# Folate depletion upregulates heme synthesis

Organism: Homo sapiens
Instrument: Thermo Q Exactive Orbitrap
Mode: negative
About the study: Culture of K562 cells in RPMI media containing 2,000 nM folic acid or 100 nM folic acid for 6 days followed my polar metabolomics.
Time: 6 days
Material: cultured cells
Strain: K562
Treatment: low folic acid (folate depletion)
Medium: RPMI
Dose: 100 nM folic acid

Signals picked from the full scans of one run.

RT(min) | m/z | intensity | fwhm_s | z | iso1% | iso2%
5.34 | 415.052 | 8.8e5 | 71 | 1 | 19 | -
5.38 | 191.020 | 9.5e5 | 26 | 1 | 8 | 11
5.41 | 147.030 | 3.2e6 | 15 | 1 | 7 | -
5.41 | 217.083 | 1.0e6 | 15 | 1 | 8 | -
5.45 | 130.087 | 2.5e7 | 15 | 1 | 7 | 1
5.45 | 129.019 | 1.2e6 | 37 | - | - | -
5.45 | 137.104 | 1.2e6 | 15 | - | - | -
5.52 | 96.009 | 1.1e6 | 17 | 1 | 7 | -
5.55 | 89.024 | 5.3e6 | 37 | - | - | -
5.55 | 327.036 | 2.3e6 | 4 | 1 | 15 | -
5.59 | 200.020 | 7.7e7 | 39 | 1 | 7 | 1
5.59 | 156.030 | 2.8e7 | 39 | 1 | 7 | -
5.59 | 401.047 | 1.1e7 | 34 | - | - | -
5.59 | 124.004 | 8.6e6 | 39 | 1 | 6 | -
5.59 | 141.007 | 1.6e6 | 37 | - | - | -
5.59 | 167.994 | 1.2e6 | 41 | - | - | -
5.59 | 128.035 | 1.0e6 | 37 | - | - | -
5.59 | 433.073 | 9.8e5 | 15 | 1 | 15 | -
5.74 | 402.051 | 1.7e6 | 35 | - | - | -
5.74 | 423.029 | 1.7e6 | 37 | - | - | -
5.84 | 243.014 | 9.0e5 | 26 | 1 | 10 | -
5.88 | 130.087 | 1.4e7 | 17 | 1 | 6 | -
6.21 | 203.082 | 1.6e6 | 20 | 1 | 13 | -
6.21 | 276.072 | 1.0e6 | 17 | - | - | -
6.24 | 229.083 | 1.1e6 | 23 | 1 | 11 | -
6.24 | 201.088 | 9.0e5 | 15 | 1 | 10 | -
6.50 | 384.057 | 1.9e6 | 10 | 1 | 18 | 3
6.53 | 128.035 | 1.3e7 | 9 | 1 | 6 | -
6.57 | 327.036 | 1.6e8 | 10 | 1 | 15 | 3
6.57 | 157.014 | 4.9e7 | 11 | 1 | 6 | 1
6.57 | 269.078 | 1.2e7 | 12 | 1 | 12 | 1
6.57 | 186.041 | 2.2e6 | 13 | - | - | -
6.57 | 124.988 | 8.8e5 | 6 | - | - | -
6.60 | 163.014 | 4.3e6 | 9 | 2 | 13 | -
6.60 | 207.051 | 3.2e6 | 19 | 1 | 9 | -
6.60 | 239.019 | 1.0e6 | 6 | 1 | 6 | -
6.64 | 111.009 | 5.6e6 | 6 | - | - | -
6.64 | 161.009 | 5.3e6 | 11 | - | - | -
6.64 | 139.999 | 2.9e6 | 11 | 1 | 4 | -
6.64 | 94.981 | 2.3e6 | 11 | - | - | -
6.64 | 187.033 | 2.0e6 | 11 | - | - | -
6.64 | 243.014 | 1.1e6 | 9 | 1 | 8 | -
6.68 | 187.025 | 5.0e8 | 11 | 1 | 8 | 1
6.68 | 154.999 | 9.0e7 | 11 | 1 | 7 | 1
6.68 | 169.014 | 4.4e7 | 11 | 1 | 8 | 1
6.68 | 127.004 | 3.5e7 | 13 | 1 | 5 | 1
6.68 | 124.988 | 8.7e6 | 11 | 1 | 6 | -
6.68 | 375.057 | 7.6e6 | 9 | 1 | 15 | 4
6.68 | 186.017 | 3.5e6 | 15 | - | - | -
6.68 | 159.030 | 3.4e6 | 11 | 1 | 6 | -
6.68 | 397.039 | 2.8e6 | 9 | 1 | 15 | 3
6.68 | 83.014 | 2.5e6 | 11 | 1 | 4 | -
6.68 | 141.019 | 1.6e6 | 15 | - | - | -
6.68 | 143.035 | 1.5e6 | 13 | - | - | -
6.68 | 125.996 | 1.1e6 | 15 | - | - | -
6.70 | 355.031 | 2.7e6 | 11 | 1 | 18 | 6
6.70 | 415.052 | 1.9e6 | 12 | - | - | -
6.71 | 89.024 | 6.4e6 | 9 | - | - | -
6.71 | 187.034 | 2.9e6 | 9 | - | - | -
6.71 | 223.025 | 1.9e6 | 46 | 1 | 12 | -
6.71 | 148.985 | 1.3e6 | 15 | - | - | -
6.71 | 184.025 | 1.1e6 | 15 | - | - | -
6.71 | 192.051 | 8.9e5 | 13 | - | - | -
6.75 | 354.047 | 2.0e6 | 12 | 1 | 14 | 3
6.75 | 185.009 | 1.7e6 | 15 | - | - | -
6.75 | 75.009 | 1.5e6 | 9 | - | - | -
6.78 | 200.020 | 8.3e6 | 9 | 1 | 7 | -
6.78 | 94.980 | 2.6e6 | 9 | - | - | -
6.78 | 156.030 | 2.6e6 | 7 | 1 | 4 | -
6.78 | 385.041 | 2.4e6 | 4 | 1 | 15 | -
6.86 | 290.034 | 1.6e6 | 14 | 1 | 16 | 5
6.86 | 132.030 | 1.3e6 | 7 | - | - | -
6.86 | 99.009 | 1.1e6 | 15 | 1 | 4 | 14
6.89 | 75.009 | 3.1e7 | 9 | 1 | 2 | 1
6.89 | 159.010 | 1.4e7 | 11 | 1 | 4 | 1
6.89 | 158.014 | 3.5e6 | 11 | - | - | -
6.93 | 243.051 | 7.9e6 | 14 | 1 | 10 | 1
6.93 | 112.051 | 1.8e6 | 9 | 1 | 5 | -
6.96 | 228.999 | 9.7e5 | 16 | 1 | 11 | -
7.00 | 116.072 | 3.5e6 | 13 | 1 | 6 | -
7.00 | 94.981 | 3.0e6 | 37 | - | - | -
7.00 | 212.020 | 1.5e6 | 22 | 1 | 9 | -
7.02 | 357.046 | 1.5e6 | 13 | 1 | 16 | 4
7.07 | 191.020 | 3.1e6 | 24 | 1 | 8 | 1
7.07 | 129.019 | 2.6e6 | 15 | 1 | 5 | -
7.11 | 233.030 | 1.2e6 | 15 | 1 | 8 | -
7.18 | 160.025 | 8.9e5 | 13 | 1 | 5 | -
7.24 | 277.056 | 1.6e6 | 12 | 1 | 12 | 3
7.27 | 259.093 | 1.7e6 | 12 | 1 | 12 | -
7.29 | 114.056 | 1.2e7 | 13 | 1 | 5 | -
7.29 | 285.073 | 2.6e6 | 10 | 1 | 11 | 2
7.31 | 290.052 | 1.1e6 | 12 | 1 | 13 | 3
7.33 | 105.019 | 1.6e7 | 6 | - | - | -
7.33 | 237.061 | 2.6e6 | 11 | 1 | 9 | 3
7.33 | 245.078 | 1.5e6 | 12 | 1 | 9 | -
7.43 | 105.015 | 1.6e6 | 11 | - | - | -
7.47 | 180.066 | 4.7e6 | 15 | 1 | 12 | -
7.47 | 105.015 | 2.4e6 | 9 | - | - | -
7.47 | 306.076 | 1.1e6 | 12 | 1 | 15 | 10
7.51 | 105.019 | 3.2e8 | 13 | 1 | 4 | -
7.51 | 219.032 | 8.5e7 | 19 | 1 | 7 | 2
7.51 | 218.035 | 2.1e7 | 19 | - | - | -
7.51 | 253.002 | 7.3e6 | 13 | 1 | 5 | 3
7.51 | 341.018 | 2.4e6 | 11 | 1 | 8 | 4
7.51 | 234.991 | 9.1e5 | 11 | 1 | 7 | -
7.58 | 107.023 | 2.4e6 | 9 | - | - | -
7.58 | 240.015 | 2.3e6 | 16 | 1 | 12 | -
7.58 | 149.045 | 1.7e6 | 15 | 1 | 7 | -
7.65 | 269.030 | 1.0e6 | 15 | 1 | 13 | 2
7.69 | 157.014 | 1.1e6 | 24 | - | - | -
7.72 | 124.988 | 1.8e6 | 17 | - | - | -
7.72 | 233.030 | 1.7e6 | 12 | 1 | 9 | 3
7.76 | 146.046 | 2.2e6 | 11 | 1 | 6 | -
7.76 | 142.014 | 1.9e6 | 20 | 1 | 6 | -
7.76 | 197.009 | 1.7e6 | 20 | 1 | 10 | -
7.80 | 127.004 | 2.3e6 | 20 | 1 | 5 | -
7.80 | 87.020 | 2.2e6 | 7 | - | - | -
7.80 | 170.993 | 1.8e6 | 15 | 1 | 7 | -
7.83 | 88.004 | 3.1e6 | 7 | - | - | -
7.87 | 130.014 | 3.9e6 | 28 | 1 | 5 | 1
7.87 | 190.036 | 3.3e6 | 28 | 1 | 7 | 2
7.87 | 111.020 | 1.2e6 | 9 | - | - | -
7.90 | 249.042 | 6.9e6 | 16 | 1 | 7 | 2
7.90 | 248.046 | 1.7e6 | 16 | 1 | 11 | 29
7.92 | 323.079 | 9.8e5 | 14 | 1 | 14 | -
7.98 | 88.004 | 6.3e6 | 9 | 1 | 2 | -
7.98 | 287.052 | 3.8e6 | 14 | 1 | 12 | 3
7.98 | 111.020 | 1.6e6 | 9 | 1 | 5 | -
8.00 | 297.025 | 2.2e6 | 17 | 1 | 13 | -
8.01 | 350.073 | 2.3e6 | 17 | 1 | 14 | 3
8.01 | 230.030 | 9.4e5 | 13 | 1 | 11 | -
8.03 | 298.057 | 1.0e6 | 12 | 1 | 13 | -
8.05 | 94.980 | 3.0e6 | 54 | - | - | -
8.05 | 164.039 | 9.9e5 | 13 | - | - | -
8.09 | 201.052 | 8.7e6 | 13 | 1 | 8 | -
8.12 | 309.063 | 1.1e6 | 11 | 1 | 16 | -
8.16 | 157.011 | 1.2e6 | 11 | - | - | -
8.18 | 391.000 | 1.2e6 | 18 | - | - | -
8.19 | 117.019 | 5.1e6 | 6 | - | - | -
8.19 | 211.001 | 3.8e6 | 13 | - | - | -
8.19 | 279.040 | 1.1e6 | 29 | - | - | -
8.19 | 213.004 | 9.6e5 | 17 | - | - | -
8.23 | 279.053 | 2.8e8 | 30 | 1 | 8 | 2
8.23 | 278.056 | 7.0e7 | 30 | - | - | -
8.23 | 135.025 | 1.3e7 | 15 | - | - | -
8.23 | 135.024 | 1.3e7 | 13 | - | - | -
8.23 | 271.067 | 1.3e7 | 10 | 1 | 10 | 3
8.23 | 165.040 | 1.0e7 | 13 | 1 | 6 | -
8.23 | 135.020 | 2.2e6 | 11 | - | - | -
8.23 | 245.043 | 2.1e6 | 11 | 1 | 2 | -
8.23 | 135.046 | 1.8e6 | 15 | - | - | -
8.23 | 429.074 | 1.5e6 | 13 | - | - | -
8.23 | 315.019 | 1.2e6 | 15 | - | - | -
8.23 | 445.051 | 1.2e6 | 11 | - | - | -
8.26 | 135.030 | 2.3e9 | 13 | 1 | 4 | 1
8.26 | 75.009 | 2.0e7 | 13 | 1 | 3 | -
8.26 | 295.012 | 1.3e7 | 11 | 1 | 9 | 5
8.26 | 431.050 | 1.2e7 | 11 | 1 | 17 | 4
8.26 | 117.019 | 8.9e6 | 9 | - | - | -
8.26 | 89.024 | 7.4e6 | 15 | - | - | -
8.26 | 71.014 | 2.7e6 | 11 | - | - | -
8.26 | 169.014 | 1.4e6 | 19 | - | - | -
8.28 | 313.023 | 2.8e7 | 14 | 1 | 8 | 2
8.28 | 327.035 | 1.7e7 | 4 | - | - | -
8.28 | 293.049 | 1.5e7 | 9 | 1 | 9 | 2
8.28 | 249.042 | 8.7e6 | 3 | - | - | -
8.28 | 385.041 | 5.0e6 | 9 | - | - | -
8.28 | 355.031 | 1.4e6 | 5 | - | - | -
8.28 | 451.068 | 1.2e6 | 4 | 1 | 11 | -
8.30 | 135.034 | 1.4e7 | 13 | - | - | -
8.37 | 249.042 | 1.5e6 | 5 | - | - | -
8.41 | 356.026 | 1.4e6 | 19 | - | - | -
8.41 | 192.988 | 9.3e5 | 13 | - | - | -
8.41 | 135.073 | 9.1e5 | 13 | - | - | -
8.44 | 486.110 | 9.6e5 | 27 | 1 | 30 | -
8.44 | 279.065 | 8.9e5 | 28 | - | - | -
8.48 | 329.063 | 1.0e6 | 14 | - | - | -
8.48 | 98.967 | 1.0e6 | 17 | - | - | -
8.50 | 386.049 | 2.0e6 | 10 | 1 | 13 | 41
8.50 | 350.073 | 1.5e6 | 23 | - | - | -
8.51 | 92.928 | 1.1e6 | 11 | - | - | -
8.51 | 94.925 | 8.6e5 | 11 | - | - | -
8.55 | 129.019 | 2.0e7 | 11 | 1 | 6 | 1
8.55 | 191.020 | 1.0e7 | 11 | 1 | 7 | -
8.55 | 202.036 | 3.8e6 | 17 | - | - | -
8.55 | 96.970 | 2.3e6 | 17 | - | - | -
8.55 | 239.003 | 2.1e6 | 7 | - | - | -
8.55 | 273.073 | 1.9e6 | 9 | 1 | 15 | -
8.55 | 275.041 | 1.9e6 | 12 | 1 | 12 | 10
8.55 | 190.036 | 1.7e6 | 11 | - | - | -
8.55 | 85.029 | 1.4e6 | 13 | - | - | -
8.55 | 223.025 | 1.3e6 | 15 | 1 | 16 | -
8.55 | 383.047 | 1.0e6 | 9 | 1 | 17 | -
8.57 | 237.061 | 8.5e5 | 31 | - | - | -
8.58 | 215.033 | 1.5e7 | 13 | 1 | 6 | 37
8.58 | 335.043 | 1.1e7 | 9 | 1 | 11 | 2
8.58 | 334.046 | 2.9e6 | 9 | - | - | -
8.58 | 143.010 | 1.1e6 | 9 | - | - | -
8.73 | 153.019 | 2.8e6 | 15 | 1 | 7 | -
8.73 | 118.051 | 2.1e6 | 11 | - | - | -
8.76 | 154.062 | 3.1e6 | 15 | 1 | 7 | -
8.76 | 94.981 | 2.8e6 | 11 | - | - | -
8.76 | 130.051 | 2.6e6 | 6 | - | - | -
8.76 | 242.080 | 9.1e5 | 11 | 1 | 9 | -
8.80 | 171.006 | 5.5e6 | 13 | 1 | 3 | -
8.80 | 211.001 | 3.3e6 | 13 | 1 | 5 | -
8.80 | 318.096 | 2.8e6 | 12 | 1 | 9 | 2
8.80 | 215.020 | 2.0e6 | 13 | 1 | 7 | -
8.80 | 197.022 | 1.0e6 | 13 | - | - | -
8.82 | 256.095 | 1.3e6 | 11 | 1 | 7 | -
8.84 | 130.051 | 5.6e6 | 9 | 1 | 6 | -
8.84 | 195.051 | 1.6e6 | 13 | 1 | 7 | -
8.85 | 309.063 | 1.1e7 | 10 | 1 | 9 | 2
8.85 | 273.073 | 1.7e6 | 13 | 1 | 13 | 1
8.87 | 165.040 | 1.6e7 | 15 | 1 | 6 | -
8.87 | 308.067 | 2.6e6 | 11 | - | - | -
8.87 | 228.999 | 1.2e6 | 13 | 1 | 11 | -
8.89 | 339.074 | 2.0e6 | 9 | 1 | 12 | 3
8.91 | 113.035 | 5.0e6 | 13 | 1 | 4 | 2
8.91 | 185.020 | 4.5e6 | 13 | 1 | 8 | -
8.91 | 353.089 | 4.3e6 | 12 | 1 | 12 | 2
8.91 | 352.093 | 1.1e6 | 13 | - | - | -
8.91 | 300.017 | 9.0e5 | 11 | - | - | -
8.94 | 155.994 | 1.5e7 | 17 | 1 | 5 | 1
8.98 | 323.079 | 1.4e7 | 38 | 1 | 11 | 3
8.98 | 322.083 | 3.5e6 | 38 | - | - | -
8.98 | 94.980 | 3.0e6 | 30 | - | - | -
8.98 | 359.062 | 2.0e6 | 13 | 1 | 16 | -
8.98 | 288.036 | 9.2e5 | 14 | 1 | 10 | -
9.02 | 329.051 | 1.6e6 | 13 | 1 | 11 | 3
9.02 | 89.024 | 1.2e6 | 30 | - | - | -
9.02 | 113.024 | 1.2e6 | 30 | 1 | 7 | -
9.02 | 346.056 | 1.1e6 | 11 | 1 | 11 | -
9.05 | 367.105 | 2.3e6 | 11 | 1 | 12 | 3
9.09 | 318.076 | 1.6e6 | 16 | 1 | 14 | 5
9.09 | 354.047 | 1.2e6 | 18 | 1 | 14 | 3
9.12 | 195.051 | 2.2e6 | 11 | 1 | 6 | -
9.12 | 325.125 | 1.1e6 | 5 | 1 | 12 | -
9.12 | 307.033 | 8.8e5 | 10 | 1 | 11 | -
9.14 | 662.103 | 5.0e6 | 13 | 1 | 25 | 7
9.14 | 540.053 | 3.7e6 | 13 | 1 | 18 | 3
9.16 | 279.053 | 4.6e7 | 4 | 1 | 9 | 2
9.16 | 278.056 | 1.1e7 | 4 | - | - | -
9.16 | 313.023 | 2.3e6 | 4 | - | - | -
9.16 | 167.044 | 2.3e6 | 9 | 1 | 6 | -
9.16 | 327.036 | 9.8e5 | 4 | - | - | -
9.16 | 313.113 | 9.3e5 | 9 | 1 | 10 | -
9.20 | 128.035 | 4.2e6 | 9 | 1 | 5 | -
9.20 | 245.030 | 2.4e6 | 13 | 1 | 9 | -
9.20 | 124.007 | 1.1e6 | 6 | - | - | -
9.23 | 145.062 | 8.4e7 | 13 | 1 | 6 | 1
9.23 | 127.051 | 7.6e6 | 13 | 1 | 6 | -
9.23 | 332.062 | 1.2e6 | 19 | 1 | 13 | -
9.30 | 124.007 | 2.9e6 | 11 | 1 | 3 | 5
9.32 | 394.998 | 3.6e6 | 13 | 1 | 13 | 4
9.34 | 186.004 | 1.4e8 | 15 | 1 | 7 | 1
9.34 | 114.019 | 9.0e7 | 15 | 1 | 4 | 1
9.34 | 373.016 | 8.5e6 | 13 | 1 | 13 | 3
9.34 | 86.025 | 6.2e6 | 15 | 1 | 3 | -
9.34 | 141.007 | 2.0e6 | 13 | 1 | 4 | -
9.34 | 142.014 | 1.8e6 | 13 | 1 | 6 | -
9.37 | 131.046 | 7.7e6 | 11 | 1 | 4 | -
9.39 | 279.053 | 4.9e6 | 4 | 1 | 9 | -
9.39 | 278.057 | 1.2e6 | 4 | - | - | -
9.41 | 161.045 | 8.6e5 | 15 | - | - | -
9.48 | 94.981 | 2.6e6 | 11 | - | - | -
9.52 | 306.076 | 1.1e8 | 14 | 1 | 11 | 4
9.52 | 152.534 | 2.1e6 | 15 | 2 | 12 | -
9.52 | 493.088 | 1.6e6 | 14 | 1 | 18 | 4
9.52 | 613.162 | 1.1e6 | 9 | 1 | 25 | 8
9.52 | 359.062 | 1.0e6 | 12 | 1 | 13 | 4
9.54 | 272.088 | 1.3e6 | 14 | 1 | 11 | -
9.55 | 279.053 | 1.7e7 | 4 | 1 | 9 | -
9.55 | 278.056 | 4.2e6 | 4 | - | - | -
9.55 | 313.023 | 2.6e6 | 6 | - | - | -
9.55 | 328.058 | 2.5e6 | 11 | 1 | 9 | 3
9.55 | 635.145 | 9.8e5 | 12 | 1 | 22 | -
9.59 | 476.098 | 1.9e6 | 12 | 1 | 18 | 3
9.62 | 279.053 | 1.2e7 | 4 | 1 | 9 | -
9.62 | 102.056 | 4.1e6 | 6 | - | - | -
9.62 | 278.057 | 2.7e6 | 4 | - | - | -
9.66 | 318.046 | 5.6e6 | 12 | 1 | 12 | 2
9.66 | 130.051 | 5.3e6 | 6 | 1 | 10 | -
9.69 | 146.046 | 1.4e8 | 11 | 1 | 6 | 1
9.69 | 128.035 | 2.1e7 | 11 | 1 | 6 | 1
9.69 | 102.056 | 1.2e7 | 9 | 1 | 5 | -
9.69 | 214.048 | 3.6e6 | 11 | 1 | 5 | -
9.69 | 203.020 | 3.5e6 | 19 | 1 | 7 | -
9.69 | 416.083 | 1.4e6 | 14 | 1 | 18 | 4
9.69 | 115.004 | 9.4e5 | 9 | - | - | -
9.73 | 174.041 | 1.5e8 | 13 | 1 | 7 | 1
9.73 | 168.028 | 2.0e6 | 15 | 1 | 5 | -
9.73 | 315.081 | 1.7e6 | 11 | 1 | 11 | 4
9.73 | 156.030 | 1.6e6 | 13 | 1 | 5 | -
9.73 | 329.112 | 8.9e5 | 8 | 1 | 12 | -
9.77 | 96.969 | 3.5e6 | 11 | - | - | -
9.77 | 182.059 | 2.9e6 | 15 | 1 | 8 | -
9.77 | 244.059 | 2.0e6 | 12 | 1 | 6 | -
9.79 | 279.053 | 8.0e6 | 4 | 1 | 9 | -
9.80 | 88.040 | 1.3e6 | 13 | - | - | -
9.84 | 408.078 | 7.0e6 | 17 | 1 | 15 | 4
9.84 | 199.025 | 3.2e6 | 21 | 1 | 9 | -
9.84 | 197.009 | 1.6e6 | 21 | 1 | 10 | -
9.84 | 115.003 | 1.3e6 | 9 | - | - | -
9.86 | 297.036 | 7.0e6 | 14 | 1 | 12 | 3
9.86 | 267.072 | 9.7e5 | 14 | - | - | -
9.87 | 364.052 | 9.9e5 | 13 | 1 | 15 | 3
9.91 | 132.030 | 5.3e7 | 13 | 1 | 4 | 1
9.91 | 201.004 | 2.1e6 | 13 | 1 | 8 | -
9.91 | 287.049 | 1.4e6 | 8 | 1 | 9 | -
9.91 | 154.012 | 1.1e6 | 13 | - | - | -
9.94 | 171.006 | 5.7e6 | 13 | 1 | 7 | -
9.94 | 278.051 | 3.7e6 | 12 | - | - | -
9.94 | 267.014 | 1.1e6 | 32 | 1 | 13 | -
9.94 | 234.062 | 8.6e5 | 14 | 1 | 9 | -
9.98 | 304.067 | 1.5e7 | 12 | 1 | 12 | -
9.98 | 279.053 | 4.0e6 | 4 | 1 | 9 | -
9.98 | 88.040 | 2.5e6 | 15 | - | - | -
9.98 | 308.079 | 1.4e6 | 5 | 1 | 9 | -
9.98 | 212.020 | 1.3e6 | 15 | 1 | 8 | -
9.98 | 229.012 | 8.5e5 | 13 | 1 | 7 | -
10.02 | 426.022 | 2.5e6 | 14 | 1 | 10 | 9
10.02 | 160.025 | 2.4e6 | 11 | 1 | 5 | -
10.05 | 337.055 | 1.9e7 | 12 | 1 | 9 | 2
10.09 | 164.056 | 1.4e7 | 17 | 1 | 6 | 1
10.09 | 94.980 | 2.8e6 | 74 | - | - | -
10.09 | 87.009 | 1.6e6 | 13 | 1 | 4 | -
10.09 | 175.025 | 9.2e5 | 17 | 1 | 8 | -
10.13 | 135.030 | 1.8e7 | 9 | 1 | 5 | -
10.13 | 147.030 | 1.2e7 | 15 | 1 | 6 | 1
10.13 | 279.053 | 8.5e6 | 4 | 1 | 9 | -
10.13 | 191.020 | 4.1e6 | 15 | 1 | 7 | 2
10.13 | 115.003 | 3.5e6 | 15 | 1 | 4 | -
10.13 | 71.014 | 2.5e6 | 15 | 1 | 4 | -
10.13 | 302.533 | 1.9e6 | 13 | 1 | 4 | -
10.13 | 129.019 | 1.4e6 | 24 | 1 | 6 | -
10.13 | 145.062 | 1.2e6 | 9 | - | - | -
10.13 | 158.993 | 1.2e6 | 15 | 1 | 6 | -
10.13 | 335.043 | 8.7e5 | 4 | 1 | 11 | -
10.16 | 606.074 | 1.1e7 | 13 | 1 | 20 | 5
10.16 | 89.024 | 1.2e6 | 15 | 1 | 4 | -
10.20 | 240.051 | 1.1e6 | 16 | 1 | 12 | -
10.23 | 100.004 | 1.7e6 | 11 | 1 | 4 | -
10.23 | 168.991 | 1.6e6 | 13 | 1 | 4 | 3
10.23 | 128.035 | 1.1e6 | 22 | 1 | 5 | -
10.23 | 143.994 | 9.0e5 | 11 | - | - | -
10.27 | 99.009 | 1.3e6 | 11 | 1 | 4 | 5
10.27 | 142.014 | 1.1e6 | 13 | 1 | 4 | -
10.33 | 279.053 | 8.0e6 | 4 | 1 | 9 | -
10.34 | 231.051 | 4.6e6 | 11 | 1 | 9 | 2
10.41 | 227.997 | 1.1e6 | 13 | 1 | 13 | 5
10.52 | 140.012 | 2.8e6 | 13 | 1 | 2 | -
10.56 | 304.067 | 6.7e6 | 9 | 1 | 11 | -
10.56 | 105.019 | 2.8e6 | 7 | - | - | -
10.56 | 320.062 | 1.6e6 | 14 | 1 | 11 | 2
10.56 | 185.020 | 1.1e6 | 13 | 1 | 7 | -
10.56 | 229.012 | 1.1e6 | 14 | 1 | 5 | -
10.56 | 188.020 | 1.0e6 | 17 | - | - | -
10.56 | 242.030 | 8.9e5 | 11 | 1 | 11 | -
10.60 | 103.004 | 1.9e6 | 11 | 1 | 4 | -
10.60 | 283.009 | 1.2e6 | 20 | 1 | 11 | 2
10.63 | 259.022 | 2.4e6 | 22 | 1 | 8 | -
10.63 | 279.053 | 9.8e5 | 4 | - | - | -
10.67 | 130.014 | 3.2e6 | 15 | - | - | -
10.67 | 112.004 | 2.5e6 | 13 | 1 | 4 | -
10.67 | 102.020 | 2.3e6 | 13 | 1 | 3 | -
10.71 | 206.030 | 4.8e6 | 15 | 1 | 7 | 2
10.71 | 174.004 | 3.6e6 | 15 | 1 | 5 | -
10.71 | 333.059 | 9.8e5 | 16 | 1 | 11 | -
10.71 | 78.959 | 8.7e5 | 22 | - | - | -
10.73 | 392.028 | 3.2e6 | 13 | 1 | 14 | 3
10.74 | 133.014 | 2.4e7 | 15 | 1 | 3 | 1
10.74 | 86.025 | 3.4e6 | 13 | 1 | 3 | -
10.74 | 115.004 | 2.7e6 | 13 | 1 | 4 | -
10.74 | 348.038 | 9.4e5 | 10 | - | - | -
10.74 | 158.009 | 8.6e5 | 15 | - | - | -
10.78 | 363.001 | 1.1e7 | 10 | 1 | 12 | 3
10.78 | 177.004 | 5.4e6 | 20 | - | - | -
10.78 | 319.011 | 4.3e6 | 9 | 1 | 9 | 2
10.78 | 362.005 | 2.6e6 | 10 | - | - | -
10.78 | 321.027 | 1.5e6 | 23 | 1 | 12 | 3
10.78 | 114.019 | 1.1e6 | 15 | - | - | -
10.78 | 318.015 | 1.0e6 | 9 | - | - | -
10.80 | 430.043 | 8.7e5 | 11 | 1 | 16 | -
10.81 | 96.969 | 5.2e6 | 24 | - | - | -
10.81 | 343.031 | 3.5e6 | 10 | 1 | 12 | 2
10.81 | 244.046 | 1.2e6 | 11 | 1 | 8 | -
10.81 | 106.022 | 9.2e5 | 22 | - | - | -
10.83 | 365.053 | 1.2e7 | 9 | 1 | 13 | 2
10.83 | 364.057 | 2.8e6 | 10 | - | - | -
10.85 | 179.056 | 5.6e7 | 15 | 1 | 7 | 1
10.85 | 161.045 | 4.2e6 | 15 | 1 | 7 | -
10.85 | 445.053 | 1.7e6 | 11 | 1 | 15 | 5
10.85 | 277.032 | 1.3e6 | 7 | 1 | 7 | 15
10.85 | 198.004 | 1.3e6 | 13 | 1 | 7 | -
10.85 | 289.033 | 1.2e6 | 10 | 1 | 6 | -
10.85 | 359.120 | 9.9e5 | 7 | 1 | 12 | -
10.87 | 321.046 | 2.5e6 | 10 | 1 | 12 | 3
10.89 | 217.035 | 3.1e6 | 15 | 1 | 8 | 10
10.89 | 269.030 | 1.4e6 | 12 | 1 | 13 | -
